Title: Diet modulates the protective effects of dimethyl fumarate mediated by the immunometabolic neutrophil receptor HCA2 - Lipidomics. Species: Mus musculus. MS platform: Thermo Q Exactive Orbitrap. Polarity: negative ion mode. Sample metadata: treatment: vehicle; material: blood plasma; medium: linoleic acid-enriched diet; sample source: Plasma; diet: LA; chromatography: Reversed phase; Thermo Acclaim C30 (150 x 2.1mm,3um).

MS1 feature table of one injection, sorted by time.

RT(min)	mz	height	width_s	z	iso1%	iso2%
6.38	767.528	1.4e5	16	1	47	-
6.38	607.423	7.8e4	10	1	45	-
6.38	764.552	7.8e4	10	1	52	-
6.38	1602.836	6.9e4	11	1	112	44
6.38	717.473	6.2e4	14	1	33	-
6.38	954.499	4.4e4	6	-	-	-
6.38	983.436	3.9e4	14	-	-	-
6.40	1356.765	6.0e5	11	1	69	30
6.40	1119.715	3.4e5	9	1	75	27
6.40	619.422	1.3e5	11	1	38	-
6.40	1234.741	1.2e5	8	1	65	29
6.40	1424.754	1.2e5	9	1	68	34
6.40	637.433	9.3e4	9	-	-	-
6.40	911.462	9.2e4	11	2	73	-
6.40	708.484	5.1e4	16	-	-	-
6.40	762.538	4.6e4	7	-	-	-
6.43	735.530	4.6e5	11	1	45	-
6.43	903.464	8.5e4	13	2	84	-
6.43	1133.695	7.9e4	13	1	78	-
6.43	691.438	6.0e4	18	1	32	-
6.43	1492.740	5.6e4	8	-	-	-
6.43	658.447	5.6e4	9	-	-	-
6.43	646.474	4.8e4	10	-	-	-
6.43	827.414	4.7e4	19	-	-	-
6.43	847.592	4.6e4	13	-	-	-
6.43	915.448	4.3e4	16	1	56	-
6.47	616.462	1.0e6	15	1	38	6
6.47	829.488	1.0e6	10	1	52	12
6.47	675.509	2.3e5	11	1	48	-
6.47	796.515	1.9e5	15	1	47	-
6.47	623.451	1.8e5	27	1	37	-
6.47	897.476	1.4e5	10	1	65	-
6.47	1323.709	1.1e5	10	1	61	-
6.47	803.518	9.5e4	9	1	47	-
6.47	782.499	7.8e4	13	1	66	-
6.47	871.506	7.7e4	9	1	34	58
6.47	965.464	6.5e4	10	1	83	-
6.47	463.416	6.1e4	15	1	34	-
6.47	759.426	6.0e4	11	-	-	-
6.47	1033.452	5.9e4	10	1	38	-
6.47	1101.438	4.8e4	10	-	-	-
6.47	684.451	4.4e4	15	-	-	-
6.47	891.683	4.2e4	10	-	-	-
6.47	792.861	3.9e4	31	-	-	-
6.50	642.439	4.4e5	10	1	39	13
6.50	854.499	3.2e5	8	-	-	-
6.50	1388.791	3.1e5	10	1	62	-
6.50	846.402	2.2e5	10	1	30	-
6.50	925.523	1.9e5	15	1	54	18
6.50	710.427	1.9e5	10	1	59	-
6.50	778.414	1.8e5	10	1	50	-
6.50	659.429	1.5e5	11	1	46	-
6.50	914.389	1.3e5	10	1	44	-
6.50	632.410	1.0e5	10	-	-	-
6.50	1269.732	7.4e4	8	-	-	-
6.50	1050.365	7.1e4	8	-	-	-
6.50	845.575	6.7e4	21	-	-	-
6.50	876.481	6.3e4	8	-	-	-
6.50	724.874	5.2e4	54	-	-	-
6.50	939.494	4.7e4	15	-	-	-
6.50	1118.352	4.7e4	13	-	-	-
6.50	465.787	4.5e4	18	-	-	-
6.50	958.415	4.3e4	8	-	-	-
6.50	1456.778	4.2e4	9	-	-	-
6.50	634.408	4.2e4	6	-	-	-
6.50	749.546	4.0e4	13	-	-	-
6.54	857.518	1.8e5	15	1	52	-
6.54	577.451	1.7e5	11	1	25	-
6.54	538.404	1.6e5	13	1	36	-
6.54	766.525	1.6e5	11	-	-	-
6.54	1081.665	9.3e4	8	-	-	-
6.54	982.379	8.2e4	8	1	39	-
6.54	574.404	8.2e4	9	-	-	-
6.54	734.499	5.9e4	8	-	-	-
6.54	1035.659	5.5e4	9	-	-	-
6.54	731.536	4.4e4	20	-	-	-
6.54	846.529	4.0e4	32	1	86	-
6.57	630.478	6.8e4	13	-	-	-
6.57	480.414	6.0e4	36	-	-	-
6.60	665.441	1.2e5	11	1	40	-
6.60	872.547	1.1e5	17	1	49	-
6.60	612.467	4.6e4	11	-	-	-
6.60	636.462	4.5e4	16	1	48	-
6.62	688.538	5.9e5	11	1	42	9
6.62	805.489	5.3e5	11	1	55	12
6.62	734.544	3.8e5	11	-	-	-
6.62	724.515	1.5e5	9	1	40	34
6.62	638.441	1.5e5	13	1	34	-
6.62	474.363	1.2e5	9	-	-	-
6.62	578.420	1.2e5	13	-	-	-
6.62	873.477	7.9e4	11	1	53	-
6.62	802.531	7.8e4	9	-	-	-
6.62	867.520	7.7e4	17	1	48	-
6.62	778.570	7.6e4	9	1	64	-
6.62	897.521	6.4e4	11	1	52	-
6.62	793.503	6.2e4	17	1	49	-
6.62	778.532	5.6e4	9	-	-	-
6.62	965.509	4.5e4	10	1	42	-
6.62	1033.498	4.3e4	7	-	-	-
6.62	736.552	4.0e4	7	-	-	-
6.62	1009.451	3.9e4	9	-	-	-
6.65	761.547	4.6e5	12	1	51	-
6.65	701.525	1.6e5	12	1	51	-
6.65	829.534	9.7e4	11	1	41	-
6.65	905.520	6.4e4	9	1	64	-
6.65	520.378	6.2e4	9	-	-	-
6.65	816.578	4.4e4	10	1	51	-
6.69	686.465	1.6e5	10	-	-	-
6.69	1533.836	7.5e4	9	-	-	-
6.69	822.442	6.4e4	10	-	-	-
6.72	1305.755	4.8e5	10	1	64	28
6.72	600.468	2.7e5	10	-	-	-
6.72	884.536	7.9e4	37	1	48	-
6.72	610.446	6.4e4	17	1	43	-
6.72	691.458	6.2e4	8	-	-	-
6.72	550.425	6.0e4	12	-	-	-
6.72	1509.715	5.4e4	8	1	55	-
6.72	890.428	4.7e4	12	1	81	-
6.75	922.562	2.6e5	13	1	66	19
6.75	503.409	1.8e5	44	1	36	-
6.75	1259.748	1.6e5	12	1	69	20
6.75	1373.741	1.3e5	10	1	78	33
6.75	1441.729	8.7e4	10	-	-	-
6.75	902.550	5.1e4	10	-	-	-
6.77	990.549	4.7e4	10	-	-	-
6.80	830.499	5.4e5	14	1	76	26
6.80	852.480	1.2e5	8	1	49	-
6.80	920.469	9.4e4	14	-	-	-
6.80	988.457	5.6e4	6	-	-	-
6.80	1322.696	4.2e4	8	-	-	-
6.80	823.446	3.9e4	14	-	-	-
6.83	687.470	3.0e5	14	1	38	10
6.83	730.510	2.7e5	12	1	49	-
6.83	901.547	9.9e4	13	-	-	-
6.83	611.409	8.2e4	8	-	-	-
6.83	755.457	7.8e4	11	-	-	-
6.83	798.497	5.0e4	6	-	-	-
6.85	621.437	6.1e5	9	1	41	9
6.85	1195.446	2.0e5	9	1	60	-
6.85	665.464	1.8e5	9	-	-	-
6.85	981.455	1.3e5	9	-	-	-
6.85	1103.499	1.2e5	9	1	77	-
6.85	790.567	1.1e5	10	-	-	-
6.85	522.393	1.0e5	9	-	-	-
6.85	1049.443	8.5e4	9	-	-	-
6.85	780.548	8.0e4	6	-	-	-
6.85	815.629	6.9e4	9	-	-	-
6.85	1183.694	6.8e4	8	-	-	-
6.85	872.497	6.6e4	19	-	-	-
6.85	769.502	5.2e4	14	-	-	-
6.85	821.575	4.2e4	9	-	-	-
6.90	991.484	7.7e5	12	1	52	18
6.90	1059.472	6.1e5	10	1	36	17
6.90	772.514	6.0e5	22	1	38	13
6.90	1394.070	5.1e5	10	1	90	-
6.90	1462.056	4.9e5	10	1	62	-
6.90	1530.044	3.5e5	10	-	-	-
6.90	763.562	3.2e5	13	-	-	-
6.90	1127.459	3.1e5	12	1	52	-
6.90	1598.033	2.7e5	10	1	77	-
6.90	958.504	2.4e5	13	-	-	-
6.90	913.469	2.0e5	10	-	-	-
6.90	1667.022	1.8e5	10	-	-	-
6.90	1026.490	1.8e5	10	-	-	-
6.90	777.493	1.7e5	10	1	36	-
6.90	967.524	1.6e5	7	-	-	-
6.90	899.534	1.6e5	9	-	-	-
6.90	818.501	1.5e5	28	-	-	-
6.90	1035.514	1.5e5	7	-	-	-
6.90	1263.433	1.4e5	9	1	43	-
6.90	660.462	1.4e5	10	-	-	-
6.90	733.553	1.3e5	10	-	-	-
6.90	712.493	1.3e5	17	-	-	-
6.90	866.556	1.2e5	21	1	44	-
6.90	1008.471	1.1e5	19	-	-	-
6.90	1073.486	1.1e5	9	-	-	-
6.90	831.548	1.0e5	10	-	-	-
6.90	586.451	9.9e4	19	-	-	-
6.90	1532.831	9.3e4	9	1	94	-
6.90	1171.485	9.3e4	9	-	-	-
6.90	1005.500	9.0e4	9	-	-	-
6.90	1095.479	6.3e4	10	-	-	-
6.90	847.590	5.7e4	16	-	-	-
6.90	727.501	5.6e4	10	-	-	-
6.90	1053.453	5.5e4	7	-	-	-
6.90	692.452	5.3e4	9	-	-	-
6.90	840.502	5.0e4	15	-	-	-
6.90	872.599	4.7e4	21	-	-	-
6.95	604.461	8.8e5	12	1	33	-
6.95	1516.835	6.2e5	12	1	76	-
6.95	732.526	5.1e5	12	-	-	-
6.95	762.507	4.0e5	13	1	62	-
6.95	890.517	3.3e5	13	1	63	-
6.95	1289.756	3.2e5	12	1	70	-
6.95	446.376	2.1e5	13	-	-	-
6.95	845.481	1.3e5	16	-	-	-
6.95	848.602	1.2e5	12	-	-	-
6.95	804.510	9.6e4	24	-	-	-
6.95	940.482	9.6e4	24	-	-	-
6.95	865.467	6.2e4	10	-	-	-
